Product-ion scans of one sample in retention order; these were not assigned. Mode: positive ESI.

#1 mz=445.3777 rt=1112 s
69.071 / 14.5; 81.069 / 46.9; 85.064 / 24.6; 95.084 / 34.8; 99.081 / 38.1;
135.119 / 18.6; 137.133 / 50.0; 155.142 / 100.0; 173.153 / 26.5; 237.221 / 30.5

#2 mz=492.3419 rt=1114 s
97.100 / 15.4; 117.053 / 24.1; 123.116 / 12.5; 147.119 / 14.3; 179.180 / 16.6;
245.228 / 46.7; 263.236 / 100.0; 264.236 / 25.6; 355.282 / 20.8; 415.303 / 45.7

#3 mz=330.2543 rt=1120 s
69.069 / 94.3; 81.069 / 56.2; 83.086 / 100.0; 95.085 / 66.5; 97.100 / 57.4;
109.101 / 55.4; 121.101 / 50.1; 133.099 / 60.1; 217.196 / 82.2; 237.220 / 49.1

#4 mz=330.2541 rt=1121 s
69.070 / 69.1; 81.070 / 70.4; 83.086 / 60.8; 95.085 / 100.0; 97.102 / 66.4;
109.099 / 48.6; 133.100 / 55.5; 147.116 / 41.7; 217.196 / 60.8; 235.207 / 45.9

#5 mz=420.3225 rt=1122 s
95.085 / 14.7; 109.101 / 12.6; 111.080 / 12.6; 121.101 / 34.3; 135.117 / 33.4;
233.226 / 77.9; 234.227 / 16.0; 251.237 / 100.0; 252.238 / 27.5; 325.274 / 41.0

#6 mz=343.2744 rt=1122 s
69.070 / 45.9; 81.071 / 51.2; 83.086 / 53.4; 95.085 / 75.1; 97.065 / 37.7;
107.087 / 48.1; 121.101 / 100.0; 135.117 / 57.3; 149.132 / 42.4; 233.225 / 51.6

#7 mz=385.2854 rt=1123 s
69.070 / 62.7; 81.070 / 36.3; 83.085 / 72.3; 93.069 / 36.5; 95.085 / 45.0;
97.101 / 49.2; 121.101 / 67.6; 129.055 / 100.0; 135.118 / 35.0; 325.274 / 79.0

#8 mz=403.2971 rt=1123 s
81.070 / 30.2; 83.085 / 20.1; 95.085 / 37.1; 97.100 / 20.8; 121.101 / 63.5;
135.118 / 51.5; 149.133 / 26.4; 233.226 / 88.2; 251.237 / 100.0; 325.272 / 38.8

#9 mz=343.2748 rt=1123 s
67.055 / 41.9; 69.070 / 37.3; 81.069 / 79.6; 83.085 / 49.7; 95.086 / 62.0;
97.101 / 49.2; 109.101 / 38.7; 121.101 / 100.0; 135.116 / 82.7; 233.226 / 57.4

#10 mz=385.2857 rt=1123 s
69.069 / 29.7; 81.070 / 29.2; 83.085 / 44.7; 95.085 / 34.5; 97.101 / 43.6;
121.101 / 38.2; 129.055 / 100.0; 135.116 / 31.5; 233.225 / 23.2; 325.273 / 62.7

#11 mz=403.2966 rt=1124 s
81.070 / 23.4; 95.085 / 29.9; 97.100 / 19.0; 121.101 / 59.1; 135.117 / 49.7;
149.132 / 18.0; 233.227 / 100.0; 234.231 / 19.6; 251.237 / 77.8; 325.272 / 33.3

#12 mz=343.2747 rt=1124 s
69.070 / 54.2; 81.071 / 48.2; 83.086 / 54.6; 95.086 / 68.0; 97.065 / 42.0;
97.101 / 44.9; 121.101 / 100.0; 135.116 / 92.4; 149.132 / 39.9; 233.227 / 51.7

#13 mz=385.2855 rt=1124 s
69.069 / 34.9; 81.070 / 28.7; 83.085 / 47.8; 95.086 / 44.8; 97.101 / 40.6;
121.101 / 41.5; 129.055 / 100.0; 135.117 / 32.8; 233.226 / 30.3; 325.273 / 66.7

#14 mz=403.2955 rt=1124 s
81.070 / 24.4; 95.085 / 31.9; 97.101 / 20.8; 109.100 / 21.9; 121.101 / 64.0;
135.117 / 55.4; 149.133 / 28.2; 233.225 / 100.0; 251.236 / 89.6; 325.275 / 30.1

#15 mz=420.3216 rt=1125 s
95.085 / 17.4; 121.101 / 26.4; 135.117 / 24.7; 149.133 / 13.1; 233.225 / 78.0;
234.231 / 12.1; 251.236 / 100.0; 252.241 / 14.0; 269.246 / 12.9; 325.272 / 27.0

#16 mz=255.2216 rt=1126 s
69.070 / 100.0; 81.070 / 42.7; 83.085 / 84.3; 93.070 / 41.2; 95.086 / 41.0;
97.065 / 37.7; 97.101 / 45.8; 107.086 / 41.7; 121.101 / 29.4; 135.117 / 27.5

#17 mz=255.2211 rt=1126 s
69.070 / 100.0; 71.085 / 33.1; 81.069 / 51.7; 83.085 / 89.5; 93.069 / 42.8;
95.085 / 47.3; 97.065 / 37.5; 97.101 / 58.3; 107.086 / 38.4; 121.101 / 34.6

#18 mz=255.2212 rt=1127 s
69.070 / 100.0; 71.085 / 27.0; 81.070 / 49.3; 83.085 / 82.7; 93.070 / 44.3;
95.085 / 44.2; 97.064 / 30.7; 97.101 / 50.7; 107.085 / 32.2; 121.101 / 33.8

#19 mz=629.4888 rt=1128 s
219.211 / 6.2; 237.221 / 26.8; 238.225 / 4.0; 255.231 / 100.0; 256.235 / 17.2

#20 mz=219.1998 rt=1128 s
67.055 / 27.5; 79.053 / 51.1; 81.070 / 55.5; 91.053 / 19.2; 93.069 / 100.0;
95.086 / 42.6; 107.087 / 48.4; 121.099 / 40.9; 135.118 / 24.2; 149.134 / 13.2

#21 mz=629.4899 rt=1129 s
219.211 / 6.5; 237.221 / 26.6; 238.225 / 4.3; 255.231 / 100.0; 256.235 / 17.3

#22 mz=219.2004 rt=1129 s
67.054 / 48.9; 79.054 / 63.2; 81.069 / 71.9; 91.055 / 22.0; 93.070 / 100.0;
95.085 / 50.4; 107.086 / 76.9; 109.101 / 23.3; 121.104 / 49.2; 135.117 / 32.2

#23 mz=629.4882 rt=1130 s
219.210 / 7.3; 237.221 / 26.9; 238.224 / 4.2; 255.232 / 100.0; 256.235 / 16.4

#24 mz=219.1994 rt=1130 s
67.054 / 32.0; 69.070 / 19.3; 79.054 / 57.6; 81.070 / 44.8; 91.054 / 24.6;
93.069 / 100.0; 95.087 / 35.9; 107.085 / 55.7; 121.101 / 36.3; 135.115 / 39.5

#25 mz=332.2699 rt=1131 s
69.070 / 44.9; 71.086 / 45.3; 83.085 / 73.4; 97.102 / 73.2; 135.117 / 56.8;
149.132 / 48.9; 153.128 / 44.7; 163.147 / 50.4; 219.210 / 100.0; 237.223 / 90.8

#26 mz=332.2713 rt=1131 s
69.069 / 46.6; 83.086 / 69.7; 95.085 / 40.8; 97.100 / 61.7; 121.101 / 52.3;
135.117 / 59.2; 163.149 / 40.0; 219.211 / 100.0; 237.222 / 93.2; 255.233 / 41.1

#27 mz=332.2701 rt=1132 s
69.069 / 47.8; 83.086 / 82.4; 97.064 / 46.8; 97.101 / 46.9; 121.101 / 65.5;
125.096 / 59.6; 135.117 / 46.7; 139.112 / 52.3; 219.213 / 92.6; 237.221 / 100.0

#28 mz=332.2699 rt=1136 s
69.070 / 48.7; 71.085 / 49.1; 83.086 / 66.4; 95.087 / 41.6; 97.101 / 55.2;
125.097 / 41.4; 135.115 / 53.2; 149.131 / 46.0; 219.210 / 100.0; 237.220 / 93.6

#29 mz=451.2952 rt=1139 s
77.039 / 7.9; 105.033 / 99.8; 121.104 / 8.1; 123.047 / 7.2; 179.072 / 100.0;
180.072 / 20.8; 311.257 / 36.4; 312.257 / 8.4; 415.285 / 70.3; 416.295 / 18.2

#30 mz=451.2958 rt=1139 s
95.084 / 9.4; 105.034 / 64.4; 179.069 / 100.0; 180.073 / 14.1; 237.222 / 9.7;
311.259 / 28.0; 312.265 / 11.7; 415.282 / 56.7; 416.293 / 20.6; 433.291 / 7.4

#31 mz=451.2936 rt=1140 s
69.068 / 10.5; 105.034 / 74.4; 123.047 / 8.7; 137.131 / 9.0; 179.071 / 100.0;
180.075 / 8.1; 311.258 / 28.7; 312.260 / 9.4; 415.283 / 73.2; 416.287 / 24.9

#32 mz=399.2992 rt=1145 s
69.068 / 6.4; 83.086 / 6.7; 95.087 / 19.5; 109.101 / 9.5; 117.055 / 100.0;
121.103 / 14.1; 135.119 / 7.7; 247.246 / 8.5; 339.287 / 9.4; 381.299 / 15.6

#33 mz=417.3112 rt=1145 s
69.068 / 9.6; 81.069 / 10.2; 83.085 / 10.7; 105.034 / 10.9; 117.054 / 100.0;
121.102 / 20.7; 135.119 / 10.6; 247.241 / 12.0; 339.290 / 12.4; 381.296 / 24.5

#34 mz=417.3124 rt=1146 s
105.033 / 13.1; 106.033 / 6.8; 107.087 / 8.0; 117.054 / 100.0; 118.060 / 6.5;
121.100 / 12.3; 247.243 / 7.2; 265.258 / 13.0; 339.298 / 6.4; 381.305 / 14.1

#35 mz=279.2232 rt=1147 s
67.054 / 56.2; 68.056 / 8.9; 69.071 / 8.4; 79.053 / 9.6; 81.070 / 100.0;
95.086 / 77.7; 96.088 / 9.0; 109.101 / 56.5; 121.099 / 11.7; 123.113 / 20.8

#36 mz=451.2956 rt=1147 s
105.033 / 29.0; 123.044 / 4.7; 179.070 / 100.0; 180.073 / 12.7; 311.258 / 14.0;
415.289 / 5.6

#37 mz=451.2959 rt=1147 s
105.034 / 24.2; 123.045 / 5.6; 179.070 / 100.0; 180.073 / 9.6; 219.213 / 5.8;
311.258 / 16.4; 415.288 / 5.7

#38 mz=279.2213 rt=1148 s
65.039 / 7.1; 67.054 / 62.4; 81.070 / 100.0; 83.090 / 8.4; 93.070 / 10.3;
95.085 / 93.5; 107.085 / 11.5; 109.101 / 31.6; 123.117 / 15.7; 137.126 / 6.9

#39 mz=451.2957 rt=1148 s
105.033 / 29.2; 123.044 / 5.8; 179.070 / 100.0; 180.074 / 11.7; 311.258 / 17.2;
415.282 / 4.9

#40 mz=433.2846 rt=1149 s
103.037 / 5.8; 105.034 / 51.9; 117.055 / 18.8; 121.101 / 7.8; 123.043 / 7.8;
179.070 / 100.0; 180.074 / 12.9; 311.259 / 11.5; 339.286 / 4.6; 415.283 / 6.6

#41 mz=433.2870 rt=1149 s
103.037 / 5.4; 105.033 / 78.9; 106.037 / 7.6; 117.053 / 14.5; 121.101 / 8.4;
123.047 / 7.3; 179.070 / 100.0; 180.074 / 11.6; 311.259 / 12.1; 415.284 / 8.4

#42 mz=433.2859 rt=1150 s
105.034 / 87.5; 106.037 / 4.8; 117.055 / 12.3; 121.099 / 9.0; 123.045 / 9.6;
179.070 / 100.0; 180.074 / 9.2; 219.209 / 6.4; 311.256 / 13.9; 415.278 / 13.1

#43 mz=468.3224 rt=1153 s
105.034 / 28.3; 106.035 / 4.2; 179.070 / 100.0; 180.072 / 13.5; 219.210 / 6.0;
237.223 / 8.9; 311.256 / 18.7; 312.262 / 4.2; 415.284 / 52.0; 416.290 / 16.6

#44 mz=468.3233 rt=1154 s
105.034 / 25.7; 106.036 / 4.2; 179.070 / 100.0; 180.076 / 11.5; 219.210 / 4.7;
237.220 / 6.5; 311.258 / 22.0; 312.258 / 7.2; 415.284 / 48.0; 416.284 / 20.7

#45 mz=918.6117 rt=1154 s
179.070 / 43.2; 415.291 / 50.9; 416.287 / 22.0; 429.294 / 6.9; 433.294 / 100.0;
434.295 / 30.2; 435.303 / 8.1; 451.299 / 53.1; 452.308 / 21.0; 468.332 / 32.0

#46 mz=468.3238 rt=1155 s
105.033 / 33.0; 179.070 / 100.0; 180.075 / 11.9; 219.210 / 5.6; 237.221 / 4.8;
311.254 / 21.4; 415.281 / 47.3; 416.287 / 13.3

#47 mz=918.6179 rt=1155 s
179.072 / 57.7; 193.084 / 7.9; 415.279 / 62.8; 416.290 / 22.8; 433.293 / 100.0;
434.294 / 36.7; 451.307 / 76.5; 452.309 / 22.4; 468.325 / 30.1; 469.335 / 9.2

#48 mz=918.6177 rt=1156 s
179.071 / 54.1; 255.227 / 6.0; 415.282 / 46.5; 416.284 / 21.0; 433.294 / 100.0;
434.297 / 26.7; 451.307 / 63.3; 452.305 / 17.7; 468.330 / 30.8; 469.354 / 8.1

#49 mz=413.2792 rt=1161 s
81.071 / 12.4; 95.085 / 12.6; 97.100 / 11.3; 105.034 / 100.0; 106.036 / 12.7;
117.051 / 10.5; 121.102 / 29.4; 135.118 / 15.9; 171.067 / 12.0; 219.213 / 13.3

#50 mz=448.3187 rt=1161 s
105.033 / 20.4; 117.054 / 100.0; 118.056 / 11.1; 121.103 / 8.1; 179.071 / 37.9;
219.211 / 14.9; 311.255 / 18.6; 353.267 / 74.1; 354.271 / 14.1; 415.279 / 16.0

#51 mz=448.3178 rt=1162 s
105.035 / 5.7; 117.055 / 100.0; 118.058 / 4.3; 135.117 / 4.4; 179.070 / 11.0;
219.208 / 8.9; 237.223 / 7.9; 311.256 / 13.9; 353.268 / 61.2; 354.272 / 11.3

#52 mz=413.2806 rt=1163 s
83.085 / 57.7; 97.101 / 75.7; 105.034 / 76.9; 117.055 / 62.0; 121.102 / 80.2;
135.117 / 56.3; 159.065 / 78.9; 171.066 / 100.0; 219.211 / 71.4; 353.269 / 48.2

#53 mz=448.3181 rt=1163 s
117.055 / 100.0; 118.058 / 5.0; 121.100 / 4.2; 179.069 / 4.3; 219.210 / 7.6;
237.221 / 6.9; 311.259 / 11.9; 353.267 / 56.7; 354.272 / 12.5

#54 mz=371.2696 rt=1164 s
83.085 / 11.3; 93.069 / 9.2; 95.083 / 7.8; 97.065 / 7.8; 117.055 / 100.0;
118.055 / 15.0; 121.098 / 18.8; 135.114 / 9.1; 311.247 / 8.2; 353.267 / 13.6

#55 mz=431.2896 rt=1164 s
105.034 / 5.3; 117.055 / 100.0; 121.101 / 7.4; 135.116 / 6.5; 179.072 / 6.8;
219.209 / 9.6; 237.224 / 7.4; 311.260 / 12.1; 353.268 / 52.4; 354.270 / 14.5

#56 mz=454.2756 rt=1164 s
220.213 / 6.6; 312.268 / 6.1; 337.226 / 12.8; 338.226 / 7.2; 393.259 / 100.0;
394.258 / 18.9; 394.306 / 21.1

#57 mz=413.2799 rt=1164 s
83.085 / 67.0; 97.101 / 55.9; 117.055 / 44.8; 121.101 / 80.0; 135.116 / 54.1;
159.065 / 70.8; 171.066 / 100.0; 219.211 / 54.7; 237.220 / 47.1; 353.266 / 55.7

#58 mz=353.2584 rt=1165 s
67.055 / 65.8; 69.070 / 98.0; 81.071 / 66.5; 83.085 / 83.5; 93.069 / 50.8;
95.086 / 97.9; 97.102 / 47.4; 109.102 / 42.8; 121.102 / 100.0; 135.118 / 55.0

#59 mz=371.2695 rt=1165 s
67.054 / 6.3; 81.069 / 10.8; 83.087 / 8.6; 95.084 / 8.6; 117.055 / 100.0;
118.058 / 8.2; 121.102 / 9.5; 135.118 / 11.3; 219.215 / 7.4; 311.250 / 8.8

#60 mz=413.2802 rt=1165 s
83.085 / 52.1; 95.086 / 36.4; 97.101 / 50.8; 117.055 / 46.6; 121.101 / 54.6;
135.117 / 47.5; 159.065 / 80.1; 171.065 / 100.0; 237.221 / 38.2; 353.268 / 51.3

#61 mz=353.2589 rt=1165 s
67.054 / 62.8; 69.070 / 53.8; 81.070 / 66.0; 83.086 / 62.0; 93.070 / 43.8;
95.085 / 90.5; 97.101 / 54.4; 117.054 / 51.3; 121.100 / 100.0; 135.117 / 64.7

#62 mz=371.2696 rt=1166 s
81.068 / 8.3; 83.085 / 12.8; 95.085 / 10.5; 97.101 / 6.8; 117.055 / 100.0;
121.101 / 17.5; 135.120 / 8.9; 149.135 / 5.2; 219.215 / 6.3; 311.257 / 9.4

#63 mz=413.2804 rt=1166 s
81.070 / 43.6; 83.085 / 51.2; 97.101 / 44.0; 117.055 / 46.6; 121.101 / 59.7;
135.117 / 48.5; 159.065 / 77.7; 171.066 / 100.0; 237.220 / 46.1; 353.266 / 45.0

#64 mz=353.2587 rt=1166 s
69.069 / 60.7; 81.070 / 80.8; 83.085 / 73.6; 93.070 / 42.8; 95.085 / 89.0;
97.101 / 55.5; 107.085 / 51.8; 117.057 / 55.2; 121.102 / 100.0; 135.116 / 53.8

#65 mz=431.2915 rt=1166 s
117.055 / 100.0; 118.058 / 5.3; 121.101 / 7.0; 135.116 / 5.2; 219.212 / 8.0;
237.220 / 6.9; 311.256 / 11.8; 353.268 / 49.5; 354.270 / 11.5

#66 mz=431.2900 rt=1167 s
117.055 / 100.0; 118.059 / 4.2; 121.101 / 7.2; 219.212 / 8.8; 237.221 / 6.4;
311.255 / 10.1; 353.268 / 46.0; 354.272 / 8.7

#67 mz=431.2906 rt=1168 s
117.055 / 100.0; 118.058 / 4.3; 121.101 / 5.3; 135.116 / 6.1; 219.210 / 7.0;
237.221 / 5.0; 311.257 / 10.5; 353.268 / 45.4; 354.270 / 10.0

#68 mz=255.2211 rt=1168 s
69.070 / 100.0; 71.084 / 32.3; 81.070 / 33.9; 83.085 / 66.6; 93.070 / 28.5;
95.086 / 34.5; 97.066 / 30.7; 97.102 / 44.5; 107.087 / 25.5; 121.100 / 25.3

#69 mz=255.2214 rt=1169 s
67.054 / 31.9; 69.070 / 100.0; 81.070 / 42.2; 83.085 / 98.9; 93.070 / 53.9;
95.085 / 60.9; 97.065 / 32.0; 97.100 / 60.0; 107.085 / 37.2; 121.100 / 37.8

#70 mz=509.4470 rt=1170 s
135.117 / 14.3; 139.111 / 17.4; 153.127 / 16.4; 163.146 / 15.1; 171.138 / 14.7;
219.211 / 45.0; 237.222 / 100.0; 238.221 / 19.1; 255.233 / 79.7; 256.233 / 18.1

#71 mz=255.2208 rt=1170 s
69.069 / 100.0; 71.085 / 36.3; 81.070 / 58.5; 83.085 / 87.1; 93.070 / 48.7;
95.084 / 47.1; 97.064 / 32.9; 97.101 / 52.8; 107.086 / 33.2; 121.100 / 31.7

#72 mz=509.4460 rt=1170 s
71.086 / 12.2; 83.084 / 11.5; 85.101 / 12.5; 139.111 / 12.6; 153.127 / 12.6;
219.209 / 57.0; 237.221 / 100.0; 238.224 / 15.4; 255.232 / 78.5; 256.239 / 12.9

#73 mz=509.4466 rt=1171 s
135.117 / 11.0; 139.113 / 13.3; 143.107 / 16.0; 153.126 / 11.5; 199.168 / 11.4;
219.209 / 59.2; 237.221 / 100.0; 238.224 / 17.0; 255.232 / 78.8; 256.238 / 14.1

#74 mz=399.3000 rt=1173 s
69.069 / 30.4; 83.085 / 55.9; 95.085 / 53.9; 97.101 / 44.2; 109.104 / 29.2;
121.100 / 48.4; 129.055 / 100.0; 135.117 / 44.7; 247.242 / 40.7; 339.289 / 87.2

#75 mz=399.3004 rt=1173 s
69.069 / 34.7; 81.070 / 49.3; 83.085 / 62.9; 95.085 / 59.0; 97.102 / 49.2;
109.100 / 35.1; 121.100 / 53.4; 129.054 / 98.0; 135.117 / 40.5; 339.290 / 100.0

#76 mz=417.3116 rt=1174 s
81.071 / 22.1; 95.085 / 30.1; 97.100 / 22.0; 109.102 / 22.0; 121.101 / 60.5;
135.116 / 53.4; 149.133 / 26.8; 247.241 / 85.9; 265.252 / 100.0; 339.284 / 62.8

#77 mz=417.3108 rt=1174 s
95.086 / 31.7; 97.101 / 25.4; 109.101 / 23.5; 121.102 / 52.7; 135.117 / 46.2;
149.131 / 24.3; 247.242 / 81.0; 265.252 / 100.0; 266.256 / 27.5; 339.289 / 39.0

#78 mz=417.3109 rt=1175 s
81.070 / 26.7; 83.085 / 30.4; 95.085 / 44.3; 109.102 / 25.0; 121.101 / 49.9;
135.117 / 45.2; 149.132 / 24.5; 247.241 / 90.5; 265.254 / 100.0; 339.287 / 56.5

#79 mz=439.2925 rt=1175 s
101.068 / 11.5; 379.279 / 100.0; 380.293 / 23.3

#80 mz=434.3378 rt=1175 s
95.085 / 12.3; 97.100 / 13.1; 109.101 / 13.1; 121.101 / 22.8; 135.117 / 19.1;
149.133 / 14.2; 247.243 / 60.5; 265.252 / 100.0; 266.259 / 18.6; 339.290 / 39.4

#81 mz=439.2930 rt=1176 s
233.026 / 19.0; 379.278 / 100.0; 379.391 / 14.8; 380.278 / 28.1

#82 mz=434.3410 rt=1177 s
121.103 / 26.3; 135.116 / 18.7; 149.132 / 13.4; 247.241 / 67.7; 248.247 / 14.7;
265.250 / 100.0; 266.258 / 23.8; 283.263 / 18.3; 339.287 / 44.9; 357.295 / 14.7

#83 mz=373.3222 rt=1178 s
69.069 / 23.1; 83.086 / 100.0; 97.069 / 18.2; 97.101 / 20.1; 107.086 / 21.9;
121.100 / 26.7; 135.116 / 20.4; 149.133 / 27.7; 219.211 / 62.3; 237.223 / 45.0

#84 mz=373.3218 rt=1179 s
69.068 / 20.3; 83.086 / 100.0; 85.104 / 20.8; 101.094 / 28.2; 121.100 / 22.3;
135.116 / 37.8; 139.112 / 21.7; 163.146 / 18.4; 219.212 / 44.6; 237.222 / 47.9

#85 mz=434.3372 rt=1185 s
81.070 / 16.5; 109.102 / 15.8; 121.101 / 31.9; 135.115 / 31.6; 149.132 / 17.1;
247.243 / 73.9; 248.246 / 18.5; 265.252 / 100.0; 266.254 / 22.4; 339.287 / 36.5

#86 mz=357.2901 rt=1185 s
67.054 / 43.5; 69.070 / 52.6; 81.069 / 55.1; 83.085 / 72.2; 95.086 / 85.5;
97.103 / 51.2; 107.087 / 46.9; 121.101 / 100.0; 135.116 / 97.1; 247.242 / 79.1

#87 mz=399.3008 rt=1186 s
69.069 / 35.6; 81.069 / 25.0; 83.086 / 45.8; 95.085 / 45.0; 97.101 / 42.0;
109.101 / 24.5; 121.101 / 43.6; 129.054 / 100.0; 135.117 / 30.0; 339.286 / 82.9

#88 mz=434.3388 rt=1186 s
81.071 / 12.8; 109.101 / 12.2; 121.100 / 29.6; 135.118 / 25.1; 149.132 / 13.0;
247.242 / 73.2; 248.244 / 14.8; 265.253 / 100.0; 266.255 / 21.9; 339.286 / 38.9

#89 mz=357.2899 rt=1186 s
69.070 / 47.8; 81.069 / 50.8; 83.085 / 58.1; 95.086 / 66.1; 97.102 / 47.5;
107.086 / 42.6; 121.101 / 100.0; 135.117 / 68.0; 247.243 / 51.2; 265.251 / 38.7

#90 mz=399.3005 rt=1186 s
69.069 / 35.1; 81.070 / 29.2; 83.085 / 50.4; 95.086 / 46.6; 97.100 / 38.0;
121.101 / 48.6; 129.055 / 100.0; 135.117 / 40.1; 247.240 / 34.0; 339.288 / 83.3

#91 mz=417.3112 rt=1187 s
95.085 / 32.1; 109.102 / 21.1; 121.101 / 58.6; 135.116 / 46.7; 149.133 / 27.8;
247.242 / 100.0; 248.244 / 22.4; 265.253 / 88.7; 266.253 / 23.1; 339.288 / 31.0

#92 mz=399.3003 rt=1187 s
69.070 / 25.7; 81.070 / 25.2; 83.086 / 46.9; 95.085 / 39.0; 97.101 / 39.5;
109.100 / 24.3; 121.101 / 42.3; 129.054 / 100.0; 135.117 / 31.2; 339.288 / 79.6

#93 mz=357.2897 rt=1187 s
67.054 / 34.6; 81.070 / 55.7; 83.085 / 49.0; 95.085 / 59.6; 107.085 / 35.1;
109.102 / 44.0; 121.101 / 100.0; 135.117 / 76.7; 149.132 / 36.3; 247.241 / 62.7

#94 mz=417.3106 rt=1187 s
81.069 / 20.4; 83.086 / 21.2; 95.086 / 28.9; 109.100 / 20.4; 121.101 / 65.1;
135.117 / 49.4; 149.133 / 19.8; 247.241 / 100.0; 265.252 / 85.9; 339.288 / 38.8

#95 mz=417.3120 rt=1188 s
81.070 / 22.3; 95.086 / 27.5; 109.102 / 22.9; 121.101 / 59.9; 135.116 / 50.8;
149.133 / 21.7; 247.242 / 100.0; 248.246 / 23.0; 265.252 / 95.8; 339.289 / 40.2

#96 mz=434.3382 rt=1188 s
95.086 / 13.9; 109.101 / 13.8; 121.101 / 31.9; 135.117 / 27.3; 149.132 / 14.1;
247.241 / 71.9; 248.244 / 15.8; 265.252 / 100.0; 266.257 / 24.8; 339.287 / 32.8

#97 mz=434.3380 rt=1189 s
95.085 / 11.4; 121.102 / 29.1; 135.116 / 25.7; 149.132 / 12.1; 247.242 / 80.0;
248.246 / 13.9; 265.252 / 100.0; 266.256 / 21.5; 283.262 / 13.5; 339.287 / 31.8

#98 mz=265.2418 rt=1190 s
67.055 / 45.4; 69.070 / 67.3; 79.054 / 43.5; 81.069 / 57.7; 83.086 / 77.1;
93.070 / 35.2; 95.085 / 100.0; 97.064 / 43.5; 121.102 / 69.9; 135.117 / 60.4

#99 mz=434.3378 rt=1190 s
95.086 / 15.6; 121.100 / 31.2; 135.117 / 25.7; 149.133 / 12.4; 247.242 / 65.9;
248.244 / 17.3; 265.252 / 100.0; 266.255 / 20.3; 283.262 / 13.6; 339.287 / 28.9

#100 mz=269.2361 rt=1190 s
69.071 / 100.0; 71.086 / 30.9; 81.069 / 44.9; 83.085 / 88.6; 93.070 / 31.7;
95.085 / 27.7; 97.064 / 34.2; 97.101 / 76.0; 121.101 / 55.8; 135.119 / 26.6

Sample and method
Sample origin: Glycocystis beckeri
Acquired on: micrOTOF-Q II
Setting: southwestern temperate
Material: leaf extract
Phylogenetic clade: ag
Title: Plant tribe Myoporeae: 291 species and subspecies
